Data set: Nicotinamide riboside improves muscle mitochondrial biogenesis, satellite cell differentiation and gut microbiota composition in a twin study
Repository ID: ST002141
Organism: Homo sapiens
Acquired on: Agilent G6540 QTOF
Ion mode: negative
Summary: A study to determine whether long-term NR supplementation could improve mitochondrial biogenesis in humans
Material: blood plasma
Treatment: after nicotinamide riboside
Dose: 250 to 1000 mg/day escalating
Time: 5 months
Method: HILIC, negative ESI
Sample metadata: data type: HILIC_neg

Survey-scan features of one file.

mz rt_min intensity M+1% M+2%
350.991 10.81 8.1e2 - -
552.992 10.82 8.8e2 - -
406.994 10.82 8.5e2 - -
386.993 10.83 8.8e2 - -
539.001 10.83 8.3e2 - -
332.996 10.84 1.0e3 - -
400.991 10.84 9.4e2 - -
410.992 10.84 8.8e2 - -
352.988 10.85 9.6e2 - -
416.996 10.85 9.4e2 - -
403.000 10.85 8.1e2 - -
350.994 10.86 1.1e3 - -
631.002 10.86 8.4e2 - -
464.995 10.87 1.1e3 - -
875.017 10.87 9.0e2 - -
394.989 10.87 8.5e2 - -
512.993 10.87 8.3e2 - -
679.006 10.88 1.0e3 - -
274.992 10.88 9.6e2 - -
370.995 10.88 8.7e2 - -
516.995 10.88 8.4e2 - -
829.005 10.88 8.3e2 - -
881.006 10.88 8.3e2 - -
733.001 10.88 8.2e2 - -
256.986 10.89 9.7e2 - -
556.996 10.89 8.3e2 - -
654.996 10.90 9.7e2 - -
478.996 10.90 9.6e2 - -
92.006 10.90 8.6e2 - -
686.996 10.90 8.6e2 - -
675.010 10.90 8.5e2 - -
548.992 10.90 8.5e2 - -
476.990 10.90 8.3e2 - -
891.012 10.90 8.1e2 - -
755.001 10.91 9.2e2 - -
607.000 10.91 8.9e2 - -
575.000 10.91 8.8e2 - -
564.995 10.91 8.7e2 - -
529.001 10.92 9.1e2 - -
785.009 10.92 8.8e2 - -
